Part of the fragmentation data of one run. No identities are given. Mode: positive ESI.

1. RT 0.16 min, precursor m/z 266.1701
150.023	100
149.019	98
165.000	10
231.153	10
249.159	6
206.083	6
181.009	5
164.951	5
121.024	5
115.073	4
59.052	4
199.019	4
122.028	4
183.008	4

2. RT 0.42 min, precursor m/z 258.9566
258.956	100
94.929	27
64.979	20
136.937	16
241.089	10
131.094	7
120.963	5
176.987	2

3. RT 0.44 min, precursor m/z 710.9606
710.958	100
546.952	90
284.971	59
464.949	49
448.976	45
300.944	43
612.847	40
530.977	33
218.942	20
514.871	20
136.939	19
382.949	18
316.917	18
334.887	18
318.915	15
332.892	15
234.915	14
202.967	13

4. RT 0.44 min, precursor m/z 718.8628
718.865	100
292.875	48
538.880	45
456.878	28
620.880	28
276.900	27
554.849	25
300.944	22
302.942	18
440.903	17
466.947	16
316.920	15
136.939	14
218.942	13
284.971	13
620.830	13
464.953	12
480.925	12

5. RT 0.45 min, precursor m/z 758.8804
758.877	100
578.899	63
316.918	62
480.924	55
300.944	41
660.901	30
496.898	28
218.942	26
562.928	24
398.921	24
594.873	19
136.939	16
234.915	14
464.951	12
414.894	11
382.949	8
332.890	7
676.878	5

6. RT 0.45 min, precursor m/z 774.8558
774.855	100
316.919	73
496.896	61
594.873	59
578.901	57
676.876	48
218.942	26
332.890	25
300.942	23
480.922	23
398.920	23
234.916	21
136.939	21
414.893	20
512.870	12
610.845	9
578.815	7
480.835	7

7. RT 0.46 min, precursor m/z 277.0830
277.086	100
112.895	24
157.049	21
96.928	9
115.038	6
221.114	5
139.002	4
203.090	4
94.932	3
157.021	3
203.108	2
146.103	1
136.937	1
129.017	1
128.060	1
111.006	1
235.169	1
68.999	1

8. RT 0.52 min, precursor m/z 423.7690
378.265	100
323.158	89
407.211	54
407.178	37
379.269	33
304.198	33
239.102	31
407.334	31
389.190	30
237.148	22
222.074	17
388.255	15
342.152	14
254.945	12
195.109	11
389.216	8
322.178	7
160.895	5

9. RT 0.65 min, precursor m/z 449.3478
449.349	100
74.098	21
376.260	10
358.249	1

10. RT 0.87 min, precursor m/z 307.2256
307.225	100
247.148	14
289.207	13
251.046	8
220.179	6
216.151	6
128.954	5
105.031	5
163.075	5
275.155	5
149.060	5
143.068	5
289.254	3
219.101	3
131.084	2
123.116	2
289.224	2
69.073	2

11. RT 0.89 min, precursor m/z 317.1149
317.115	100
256.965	22
300.221	11
300.262	8
256.980	7
274.978	6
282.224	5
199.144	4
268.194	2
250.183	2
86.096	2
58.066	2
272.099	1
257.190	1

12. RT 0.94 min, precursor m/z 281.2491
151.027	100
150.026	90
149.022	72
207.092	22
122.032	7
121.027	6
206.089	6
263.238	5
113.073	5
57.072	4
123.035	4
245.229	4
137.086	3
180.978	3
123.116	3
69.046	2
105.075	2
203.186	2

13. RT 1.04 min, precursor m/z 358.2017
341.093	100
256.963	74
358.201	49
274.975	17
149.023	12
313.143	11
205.086	7
309.204	7
291.229	6
309.244	6
91.055	6
285.240	6
341.269	5
229.038	5
228.102	4
340.359	4
165.071	4
152.062	3

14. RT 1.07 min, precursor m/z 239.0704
163.073	100
105.033	67
59.051	25
180.976	20
221.195	11
77.038	11
147.115	9
137.131	7
157.017	6
133.087	5
119.091	5
98.974	5
81.070	5
181.158	4
170.079	4
139.071	4
137.095	4
127.052	3

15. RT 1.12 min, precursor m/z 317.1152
317.113	100
256.964	19
274.273	6
274.974	6
282.246	6
300.278	3
98.974	3
300.245	2
256.941	2
256.263	2
196.914	2
58.067	2
57.071	2
86.096	2
70.066	2
281.263	1
97.097	1
96.087	1

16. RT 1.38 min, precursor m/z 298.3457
298.345	100
280.262	45
256.964	20
98.975	7
263.235	6
187.000	3
250.253	3
262.249	3
196.916	3
186.221	3
281.131	3
281.250	3
95.086	3
91.059	3
83.085	2
274.978	2
56.050	2
81.079	2

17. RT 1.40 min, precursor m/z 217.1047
217.104	100
98.974	22
129.076	6
91.056	5
155.068	5
175.035	4

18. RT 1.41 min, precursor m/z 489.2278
489.226	100
105.070	49
369.174	11
119.049	9
293.099	5
392.340	3
229.079	3
249.115	2
429.082	2
429.217	2
368.850	2
472.377	2
210.104	2
91.056	1
233.122	1
79.061	1
81.033	1
79.055	1

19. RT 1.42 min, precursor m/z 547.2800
547.280	100
530.376	52
59.062	12
292.236	7
404.231	7
427.168	6
184.070	6
133.086	5
119.084	5
165.089	4
121.064	3
134.089	3
512.377	2
177.110	2
489.234	2
486.341	2
88.111	2
465.145	2

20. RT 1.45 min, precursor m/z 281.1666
151.027	100
150.025	71
149.022	49
207.091	16
281.165	13
206.089	5
205.085	5
123.033	5
122.031	5
121.026	4
263.238	2
65.040	2
98.976	2
100.980	2
220.901	1
127.084	1
57.072	1
245.230	1

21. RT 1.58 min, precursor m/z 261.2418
98.975	100
149.059	40
99.979	38
140.001	32
158.995	32
160.033	29
159.032	28
201.061	25
141.005	22
121.030	20
178.046	14
159.998	12
107.072	10
149.094	8
158.012	7
89.060	7
93.039	7
116.987	6

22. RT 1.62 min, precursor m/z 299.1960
299.196	100
130.937	16
186.999	13
243.062	8
281.180	5
96.949	2
98.975	2
69.072	1
267.235	1
172.942	1
153.010	1

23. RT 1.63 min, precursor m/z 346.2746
346.272	100
329.007	45
98.984	41
252.996	24
101.060	10
329.079	9
174.995	8
286.165	7
244.919	7
137.136	7
123.115	6
329.205	5
57.073	4
67.055	4
100.990	3
305.267	2
159.116	2
95.086	1

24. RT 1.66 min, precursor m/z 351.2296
351.230	100
149.062	8
293.177	8
310.167	4
149.097	4

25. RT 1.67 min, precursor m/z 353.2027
293.179	100
311.189	31
336.309	5
149.058	3
175.110	3
335.263	3
74.096	2
161.093	2
189.128	2
147.083	1
56.967	1
307.225	1
121.103	1
267.134	1
321.274	1
135.078	1

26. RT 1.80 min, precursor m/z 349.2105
349.211	100
149.023	3
286.894	3
314.925	3
247.897	2
244.893	2
331.948	2
266.974	2
314.243	1
128.953	1
81.071	1
266.221	1
226.882	1
254.901	1
332.266	1
165.088	1
278.181	1
223.124	1

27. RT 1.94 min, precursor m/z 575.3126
575.313	100
59.062	18
517.371	7
279.158	4
297.238	4
532.342	3
451.216	2
573.476	2
280.165	2
149.022	2
473.262	1
515.117	1
515.361	1
455.106	1
347.244	1
206.086	1
534.341	1
515.032	1

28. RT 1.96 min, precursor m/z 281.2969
281.294	100
151.027	33
150.026	24
149.022	20
207.089	3
121.030	3
206.088	2
139.125	2
122.034	2
181.168	2
167.150	2
97.077	2
263.235	1
248.987	1
221.134	1
65.044	1
137.094	1
93.036	1

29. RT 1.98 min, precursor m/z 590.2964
532.335	100
590.294	88
473.262	51
104.106	6
573.400	6
327.291	5
184.076	2
555.312	2
146.978	1
125.002	1

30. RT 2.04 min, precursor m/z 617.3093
532.339	100
617.317	76
473.265	43
104.107	5
327.289	3
535.348	3
475.259	2
534.349	2
146.982	2
530.646	2
491.211	2
454.366	2
516.370	2
533.338	2
573.214	1
599.321	1
459.257	1
338.970	1

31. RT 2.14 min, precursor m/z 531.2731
531.273	100
119.085	50
133.064	14
411.183	5
397.200	4
235.147	4
307.122	3
263.126	3
243.102	2
135.081	1
261.111	1
117.070	1
115.053	1
471.241	1
397.229	1
91.054	1
247.138	1
157.102	1

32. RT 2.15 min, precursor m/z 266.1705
266.171	100
150.026	40
149.022	31
206.094	5
122.046	2
249.166	2
121.029	1

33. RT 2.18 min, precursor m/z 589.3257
589.326	100
59.063	14
442.314	2
572.426	2
529.154	2
426.328	1

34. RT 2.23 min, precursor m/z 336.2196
295.194	100
313.204	45
336.216	8
331.215	5
319.303	5
319.278	2
319.286	2
295.225	2
319.250	2
301.293	2
268.261	1
149.025	1

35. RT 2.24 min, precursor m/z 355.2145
295.194	100
313.205	38
355.217	10
331.214	4
229.040	2
225.118	2
296.200	1
295.147	1
98.974	1

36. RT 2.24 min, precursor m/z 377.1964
295.193	100
377.198	87
256.964	40
313.204	36
274.976	10
336.218	9
331.214	6
98.974	3
335.187	3
261.046	3
217.051	3
235.065	3
279.050	3
317.184	3
89.059	2
251.145	2
354.234	1
317.122	1

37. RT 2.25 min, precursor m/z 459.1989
459.200	100
301.212	21
301.140	19
279.217	9
104.993	5
399.300	5
377.195	4
399.330	3
401.161	3
375.277	3
399.230	3
339.268	3
357.283	2
297.229	2
417.189	2
339.245	2
441.369	2
357.243	1

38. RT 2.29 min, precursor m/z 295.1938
295.194	100
162.098	6
204.109	6
263.241	5
161.093	4
149.021	3
56.966	3
165.056	2
161.098	2
121.028	2
109.102	2
278.181	1
245.224	1
218.162	1
123.113	1
121.102	1
111.011	1
79.053	1

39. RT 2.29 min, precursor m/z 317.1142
317.115	100
256.962	25
299.314	13
299.189	12
268.238	12
128.949	10
98.978	5
274.972	4
58.066	1

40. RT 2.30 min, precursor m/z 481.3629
481.364	100
361.215	2
421.295	2
88.108	1

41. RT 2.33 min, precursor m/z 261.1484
98.976	100
159.032	34
141.004	29
140.000	26
158.997	20
159.999	19
99.980	17
160.036	16
208.174	10
201.057	10
179.139	7
226.175	6
201.025	5
54.993	3
218.072	2
116.984	1

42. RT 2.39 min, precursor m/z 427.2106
427.212	100
324.324	28
307.230	23
326.207	13
301.141	10
383.187	6
315.169	5
105.032	3
324.240	3
149.017	2
57.076	1

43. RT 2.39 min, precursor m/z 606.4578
606.456	100
307.262	65
589.430	27
328.229	10
327.229	9
302.142	9
301.142	7
439.335	3
133.087	2
327.214	1
89.060	1
245.229	1
81.071	1
323.215	1
135.116	1

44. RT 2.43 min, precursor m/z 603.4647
321.209	100
603.467	93
339.220	34
320.203	2

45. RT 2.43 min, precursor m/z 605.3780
327.226	100
605.376	61
301.142	58
322.213	12
323.215	12
321.214	11
340.224	5
341.233	4
339.218	4
326.178	1

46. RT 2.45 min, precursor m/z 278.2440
149.022	100
205.085	24
278.244	10
121.028	3
158.993	2
158.012	1

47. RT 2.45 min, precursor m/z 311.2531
282.279	100
311.253	73
293.298	5
162.130	5
73.078	3
293.243	3
73.086	3
221.116	2
95.088	2
123.116	1
57.069	1
97.071	1
193.192	1

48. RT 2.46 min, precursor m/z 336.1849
336.186	100
319.283	17
150.023	4
334.167	4
206.087	4
149.020	3
95.088	2
89.060	1

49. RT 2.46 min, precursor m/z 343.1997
343.199	100
302.144	85
163.074	25
301.142	10
325.264	8
240.231	8
325.206	6
326.142	4
283.261	4
93.068	2
105.032	1

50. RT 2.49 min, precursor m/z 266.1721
266.170	100
150.027	60
149.021	50
249.182	13
206.086	7
122.030	5
121.101	1

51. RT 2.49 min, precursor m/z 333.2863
333.287	100
286.259	3
186.120	2
149.062	2

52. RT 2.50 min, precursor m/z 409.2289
327.226	100
409.230	64
149.023	6
392.285	6
150.023	5
392.305	4
392.341	3
391.361	3
104.990	3
167.032	2
367.265	2
195.115	2
251.044	2
279.155	1
123.119	1
251.186	1

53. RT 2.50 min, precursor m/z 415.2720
415.271	100
355.108	16
303.143	5
397.308	4
119.085	3
207.069	3
302.144	2
295.212	2
184.069	2
256.961	2

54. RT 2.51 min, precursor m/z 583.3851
219.173	100
583.379	56
527.189	23
479.238	17
497.243	15
461.258	9
163.113	7
526.175	6
523.223	6
337.025	6
523.180	4
338.025	3
394.095	3
339.031	2
240.045	2
203.141	2
566.369	1

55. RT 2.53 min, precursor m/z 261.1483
98.975	100
261.146	78
160.003	45
159.029	45
160.035	40
140.001	27
99.979	25
141.012	21
201.017	13
62.982	4

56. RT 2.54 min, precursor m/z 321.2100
321.209	100
218.981	7
149.023	6
261.026	4
260.967	4
223.099	3
82.982	2
56.967	2
233.180	1
167.035	1

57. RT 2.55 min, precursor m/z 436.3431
436.346	100
391.282	28
149.022	23
167.033	8
124.998	4
279.158	3
113.135	3
419.375	1
376.255	1

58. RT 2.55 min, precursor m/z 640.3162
640.314	100
584.250	38
583.248	14
528.190	9
527.185	4
339.029	2
472.124	1
340.026	1
395.094	1
338.027	1
337.024	1
396.093	1
394.084	1
526.186	1
471.123	1
582.240	1
582.259	1

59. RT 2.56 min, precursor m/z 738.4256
738.422	100
102.127	24
637.305	17
659.286	9
581.244	7
102.091	3
660.291	2
525.176	2
736.040	2
60.084	1
678.295	1

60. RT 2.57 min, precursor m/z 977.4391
659.286	100
977.437	61
660.289	15
659.787	2

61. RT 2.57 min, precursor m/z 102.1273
102.129	100
60.047	74
60.083	39
58.067	6
74.098	3
57.072	3
61.069	1
59.897	1
53.005	1
72.084	1

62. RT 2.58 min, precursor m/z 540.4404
540.439	100
523.407	41
253.107	24
480.202	20
523.426	19
133.085	14
235.096	10
191.105	9
210.149	9
211.097	8
327.204	6
479.190	5
193.084	5
523.323	4
522.413	4
165.089	3
329.306	3
298.346	3

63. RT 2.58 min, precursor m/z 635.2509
581.237	100
635.255	52
494.386	46
494.402	31
617.148	17

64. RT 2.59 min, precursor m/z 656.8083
637.307	100
640.315	56
581.243	36
638.309	25
639.312	21
656.811	20
584.252	14
583.249	13
654.334	11
582.245	8
525.177	7
648.297	4
528.189	4
527.187	3
635.268	3
393.088	3
337.025	3
526.188	2

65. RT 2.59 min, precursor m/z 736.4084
736.410	100
100.112	12
637.305	5
714.278	3
676.237	2
665.289	2
656.285	1
686.306	1
659.302	1
99.096	1
676.174	1
621.468	1

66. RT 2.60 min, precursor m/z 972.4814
637.306	100
654.333	24
638.310	19
972.484	18
581.244	15
655.336	5
582.248	2
525.180	2

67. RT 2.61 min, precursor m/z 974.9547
637.306	100
659.288	77
974.958	59
638.310	19
654.333	18
581.245	15
660.292	14
655.337	4
966.447	4
966.947	2
582.247	2
639.312	2
525.182	1
635.238	1
656.812	1

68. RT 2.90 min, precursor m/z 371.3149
129.054	100
355.068	69
266.998	69
371.314	66
147.064	45
101.060	27
259.191	24
111.044	19
353.299	17
250.971	15
281.049	14
268.975	13
241.180	12
356.228	9
83.049	8
285.011	8
71.087	8
251.006	7

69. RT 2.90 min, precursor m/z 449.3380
59.062	100
449.333	100
408.319	8

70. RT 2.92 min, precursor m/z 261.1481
98.976	100
99.980	39
141.004	33
160.038	16
201.064	16
57.070	16
159.032	15
159.998	11
88.117	3

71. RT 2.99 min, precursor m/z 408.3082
250.178	100
221.174	67
408.308	65
266.172	39
362.303	26
406.292	18
81.019	15
206.151	11
178.119	8
222.181	6
248.162	6
220.167	6
164.104	6
94.026	5
249.169	5
150.088	5
192.135	5
149.022	4

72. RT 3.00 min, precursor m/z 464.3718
464.374	100
74.097	89
171.134	23
447.131	10
88.111	3

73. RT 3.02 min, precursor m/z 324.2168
279.158	100
149.022	99
205.084	76
307.213	47
324.214	37
115.077	18
57.039	12
80.947	7
289.200	7

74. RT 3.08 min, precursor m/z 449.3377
449.335	100
59.062	58
367.280	16
315.227	7
389.259	5
413.391	4
389.212	3
59.090	2
88.115	2
389.346	2
221.137	1
74.097	1
408.810	1
405.020	1
389.299	1

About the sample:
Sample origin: Homo sapiens
Genotype: GCKR wild type overexpression
Treatment: oleic acid
Time: 24 h
Dose: 200 uM
Strain: Huh7 Lok cell line
Method: QTOF positive mode
Material: cells
Medium: delipidated serum DMEM
Title: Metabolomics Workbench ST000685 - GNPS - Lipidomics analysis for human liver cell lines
